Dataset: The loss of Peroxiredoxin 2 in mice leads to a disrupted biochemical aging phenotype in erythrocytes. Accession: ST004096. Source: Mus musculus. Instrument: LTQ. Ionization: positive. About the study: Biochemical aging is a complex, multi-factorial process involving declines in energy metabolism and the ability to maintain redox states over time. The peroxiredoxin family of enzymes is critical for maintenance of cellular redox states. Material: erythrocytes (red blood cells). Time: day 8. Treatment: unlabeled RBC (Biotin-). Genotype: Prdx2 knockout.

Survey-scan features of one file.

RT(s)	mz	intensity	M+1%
260	410.5	3.0e4	-
260	117.2	1.9e4	-
260	407.1	1.4e4	-
260	513.0	1.2e4	-
260	524.7	1.2e4	-
260	440.2	1.1e4	-
260	411.8	4.3e4	-
260	528.4	1.8e4	-
260	517.5	1.5e4	-
261	428.2	1.1e4	-
261	408.0	1.1e4	-
261	361.7	2.8e4	-
261	235.1	2.1e4	-
261	449.2	1.1e4	-
261	544.3	1.1e4	31
261	337.0	1.1e4	-
262	225.1	2.8e4	-
262	537.8	2.7e4	-
262	238.1	1.4e4	-
262	263.1	1.3e4	-
262	539.3	1.2e4	-
262	532.1	1.2e4	-
262	448.1	2.2e4	-
262	530.1	2.1e4	30
262	304.1	2.0e4	-
262	552.4	2.6e4	-
262	810.9	2.3e4	-
262	283.1	1.8e4	-
263	557.1	1.2e4	-
263	320.1	1.1e4	-
263	321.2	1.3e4	-
263	453.2	1.1e4	-
264	394.4	7.2e4	-
264	567.2	3.2e4	-
264	248.0	1.8e4	-
264	274.1	1.5e4	-
264	118.2	2.4e4	-
264	272.1	1.8e4	-
264	572.2	1.3e4	-
264	952.3	1.1e4	-
265	105.1	2.1e4	-
265	141.2	1.5e4	-
265	526.2	1.2e4	-
265	439.2	1.1e4	-
265	812.1	1.6e4	-
265	382.2	4.3e4	31
265	411.0	4.2e4	-
265	387.2	3.4e4	26
265	338.1	3.0e4	-
265	281.1	2.8e4	-
265	346.1	2.0e4	-
265	393.2	1.4e4	-
265	339.2	1.2e4	-
265	581.5	1.1e4	-
266	596.6	2.3e4	22
266	237.1	1.6e4	-
266	601.2	1.4e4	55
266	303.1	1.3e4	-
266	287.1	1.7e4	-
266	343.2	1.7e4	-
267	231.0	5.2e4	-
267	522.9	1.2e4	-
267	361.2	1.1e4	-
267	426.1	7.0e4	33
267	431.3	3.0e4	44
267	409.0	2.0e4	-
267	504.1	1.6e4	-
268	427.1	1.8e4	-
268	625.8	1.8e4	45
268	456.2	1.4e4	29
268	352.3	1.2e4	-
268	347.1	3.4e4	-
268	348.1	1.4e4	-
268	310.1	1.2e4	-
269	640.3	2.0e4	-
269	408.4	1.6e4	-
269	327.2	1.5e4	-
269	122.2	1.1e4	-
269	192.0	4.3e4	-
269	261.2	1.5e4	-
269	154.2	1.2e4	-
270	220.1	4.8e4	-
270	326.3	1.4e4	-
270	230.1	3.3e4	-
270	495.9	2.4e4	-
270	445.0	1.4e4	-
270	497.3	1.1e4	-
270	425.2	6.6e4	-
270	503.9	1.8e4	-
270	506.6	1.4e4	-
271	296.0	2.3e4	-
271	669.9	1.4e4	-
271	384.2	1.3e4	-
271	921.3	2.6e4	-
271	484.0	2.6e4	-
271	537.1	2.2e4	-
271	509.8	1.4e4	-
271	514.5	1.3e4	-
271	523.2	1.1e4	-
272	511.9	5.5e4	28
272	498.1	2.2e4	39
272	505.0	2.1e4	-
272	518.1	1.8e4	-
272	684.7	1.7e4	-
272	868.6	1.7e4	-
272	584.0	1.3e4	-
272	148.3	3.6e4	-
272	270.0	3.5e4	-
272	115.1	2.5e4	-
272	399.2	2.5e4	-
272	377.1	1.9e4	36
272	485.0	1.5e4	-
272	402.2	1.1e4	-
272	290.1	1.9e4	-
272	291.2	1.2e4	-
273	236.1	3.9e4	-
273	271.1	2.3e4	-
273	233.2	4.3e4	-
273	539.9	2.3e4	40
273	810.9	2.2e4	-
273	529.1	1.2e4	-
273	713.8	1.2e4	-
273	522.6	1.1e4	-
274	306.1	1.1e4	-
274	551.1	2.7e4	49
274	293.2	1.3e4	-
275	210.1	5.5e4	-
275	208.1	4.8e4	-
275	232.0	3.5e4	-
275	269.0	3.3e4	-
275	445.4	1.2e4	-
275	385.4	1.2e4	-
275	393.0	1.2e4	-
275	268.0	6.7e4	-
275	386.1	5.5e4	38
275	411.0	3.6e4	-
275	562.0	2.9e4	40
275	557.6	1.3e4	-
275	565.3	1.1e4	-
275	531.8	2.8e4	40
275	503.9	1.5e4	-
275	277.1	1.4e4	-
275	555.9	1.4e4	-
275	311.3	1.3e4	-
275	888.8	1.3e4	-
275	572.2	1.3e4	-
275	600.8	1.1e4	-
276	536.2	6.4e4	31
276	390.0	4.7e4	-
276	389.2	4.4e4	-
276	573.1	2.9e4	-
276	576.0	2.7e4	29
276	373.2	1.4e4	-
276	518.2	1.3e4	51
276	581.1	1.1e4	-
276	574.9	1.1e4	-
276	388.2	2.5e4	-
276	567.1	1.8e4	35
276	584.8	1.6e4	-
276	312.2	1.3e4	-
276	584.0	2.5e4	45
276	284.1	2.4e4	-
276	578.1	1.3e4	-
276	122.3	1.3e4	-
277	595.1	3.2e4	49
277	261.2	2.3e4	-
277	314.1	6.9e4	-
277	315.1	5.4e4	-
277	337.3	3.2e4	-
277	269.2	3.0e4	-
277	607.2	2.3e4	23
277	253.2	1.8e4	-
277	412.9	1.7e4	-
277	322.2	1.3e4	-
277	345.1	1.2e4	-
277	597.7	1.1e4	-
278	330.1	6.7e4	-
278	431.2	6.1e4	16
278	194.2	5.3e4	-
278	268.2	5.2e4	-
278	336.2	4.5e4	-
278	606.1	2.9e4	-
278	267.2	2.7e4	-
278	313.1	2.4e4	-
278	266.1	1.1e4	-
278	617.1	3.5e4	31
278	604.1	1.2e4	-
278	453.2	1.1e4	-
279	207.0	4.1e4	-
279	320.1	1.2e4	-
279	177.0	4.5e4	-
279	246.0	3.7e4	-
279	409.1	2.7e4	-
279	298.1	2.3e4	-
279	629.2	2.0e4	-
279	623.7	1.9e4	-
279	628.4	1.8e4	-
279	346.1	1.5e4	-
279	243.2	2.1e4	-
279	295.2	1.9e4	-
279	352.1	1.6e4	-
279	357.1	1.5e4	-
279	292.2	1.5e4	-
279	526.2	1.4e4	-
280	615.2	7.3e4	44
280	175.0	6.0e4	-
280	650.0	4.7e4	-
280	523.6	2.3e4	-
280	116.2	2.3e4	-
280	128.2	1.9e4	-
280	524.5	1.8e4	-
280	249.1	1.4e4	-
280	645.7	1.2e4	-
280	641.9	1.2e4	-
280	411.5	4.6e4	-
280	532.4	3.9e4	-
280	651.4	2.3e4	59
280	260.0	1.5e4	-
280	247.1	1.4e4	-
281	239.9	5.0e4	-
281	661.1	4.9e4	41
281	241.0	4.9e4	-
281	258.0	3.0e4	-
281	484.2	2.1e4	-
281	286.1	1.8e4	-
281	311.0	1.2e4	-
281	525.2	1.2e4	-
281	310.1	1.2e4	-
281	239.2	5.2e4	-
281	542.1	4.8e4	43
281	533.5	3.4e4	40
281	672.4	3.3e4	57
281	541.3	3.2e4	-
281	281.3	2.5e4	-
281	667.9	2.0e4	-
281	528.0	1.7e4	48
281	339.2	1.6e4	-
281	296.1	1.3e4	-
281	276.1	1.2e4	-
281	321.2	1.1e4	-
282	133.1	2.9e4	-
282	546.6	1.5e4	-
282	413.5	1.2e4	-
282	533.8	1.1e4	-
282	551.0	5.3e4	33
282	683.1	2.9e4	55
282	242.2	2.8e4	-
282	690.1	2.5e4	-
282	401.3	1.8e4	-
282	303.2	1.5e4	-
282	336.5	1.4e4	-
282	353.3	1.3e4	-
282	348.1	1.1e4	-
282	560.1	4.0e4	-
282	694.1	3.5e4	-
282	550.5	2.0e4	-
282	309.1	1.8e4	-
282	565.3	1.8e4	-
282	689.4	1.5e4	-
283	705.2	5.7e4	-
283	315.2	3.7e4	-
283	559.1	3.7e4	-
283	412.0	2.9e4	-
283	560.9	2.7e4	37
283	569.6	2.4e4	-
283	574.2	2.0e4	-
283	563.2	1.7e4	-
283	323.4	1.7e4	-
283	360.3	1.6e4	-
283	580.9	1.1e4	-
283	577.6	6.9e4	-
283	576.6	5.9e4	-
283	578.6	4.7e4	-
283	548.2	4.6e4	36
283	718.4	3.0e4	-
283	523.9	2.6e4	-
283	575.1	2.1e4	-
283	390.2	2.0e4	-
283	335.1	2.0e4	-
283	572.7	1.6e4	-
283	495.0	1.3e4	-
283	368.2	1.1e4	-
283	712.9	1.1e4	-
284	666.2	1.9e4	-
284	581.8	1.9e4	-
284	884.4	1.1e4	-
284	344.2	1.1e4	-
284	489.4	6.6e4	-
284	229.1	5.4e4	-
284	104.2	4.1e4	-
284	273.2	4.1e4	-
284	592.7	4.0e4	-
284	431.4	4.0e4	-
284	453.9	3.8e4	-
284	418.3	3.8e4	-
284	215.1	3.7e4	-
284	588.5	3.0e4	-
284	590.6	3.0e4	57
284	193.1	2.6e4	-
284	495.6	2.6e4	42
284	387.3	2.5e4	-
284	582.1	2.5e4	49
284	259.2	2.4e4	-
284	743.1	2.3e4	-
284	413.1	2.2e4	-
284	343.2	2.0e4	-
284	427.2	2.0e4	-
284	357.2	1.8e4	-
284	461.3	1.7e4	-
284	250.1	1.5e4	-
284	408.4	1.5e4	-
284	682.3	1.5e4	-
284	428.1	1.5e4	-
284	275.2	1.5e4	-
284	732.2	1.4e4	-
284	305.2	1.4e4	-
284	319.2	1.3e4	-
284	423.2	1.2e4	-
285	745.0	6.5e4	34
285	908.4	5.5e4	-
285	729.8	3.9e4	-
285	608.3	3.8e4	-
285	756.9	2.7e4	-
285	779.7	2.4e4	-
285	733.9	2.4e4	-
285	953.3	2.4e4	67
285	378.2	1.3e4	-
285	752.8	5.8e4	-
285	766.8	4.2e4	-
285	740.1	1.6e4	55
285	520.3	1.4e4	-
285	498.4	1.2e4	-
285	610.1	6.1e4	-
285	721.4	5.8e4	-
285	786.3	5.2e4	-
285	940.2	4.6e4	-
285	843.7	4.2e4	-
285	814.0	3.8e4	-
285	943.0	3.6e4	-
285	604.9	3.4e4	39
285	618.0	3.4e4	-
285	901.1	3.0e4	-
285	965.6	2.6e4	-
285	671.6	2.2e4	-
285	933.8	1.8e4	-
286	625.9	7.0e4	-
286	762.8	6.7e4	-
286	619.1	5.7e4	-
286	940.7	3.3e4	-
286	854.0	3.2e4	-
286	968.7	2.0e4	-
286	328.2	1.5e4	-
286	512.6	1.4e4	-
286	420.1	1.3e4	-
286	521.4	1.2e4	-
286	535.7	7.4e4	-
286	634.6	7.3e4	-
286	527.6	6.3e4	-
286	756.2	6.0e4	-
286	307.1	5.4e4	26
286	780.1	5.3e4	-
286	803.3	4.9e4	-
286	778.2	4.8e4	-
286	631.8	4.8e4	-
286	533.4	4.4e4	-
286	523.2	3.9e4	-
286	864.9	3.6e4	-
286	682.8	3.4e4	-
286	288.1	1.7e4	-
287	635.6	5.7e4	-
287	539.3	4.5e4	-
287	905.8	4.3e4	-
287	842.5	4.0e4	-
287	972.6	3.7e4	-
287	730.3	2.7e4	-
287	787.3	2.5e4	-
287	694.6	2.2e4	-
287	524.9	1.1e4	-
287	913.3	7.4e4	-
287	547.2	6.8e4	-
287	755.8	6.7e4	-
287	863.4	6.5e4	-
287	642.3	4.8e4	-
287	967.4	3.8e4	69
287	532.4	3.7e4	-
287	820.0	2.8e4	-
287	262.1	2.0e4	-
287	754.4	1.9e4	-
287	265.1	1.3e4	-
287	890.5	7.1e4	-
287	909.3	7.1e4	-
287	654.1	6.3e4	-
287	548.2	5.2e4	-
287	808.5	4.6e4	-
287	974.8	4.5e4	72
287	817.9	4.3e4	35
287	829.4	4.1e4	-
287	800.8	2.2e4	-
287	337.1	1.5e4	-
287	467.3	1.2e4	-
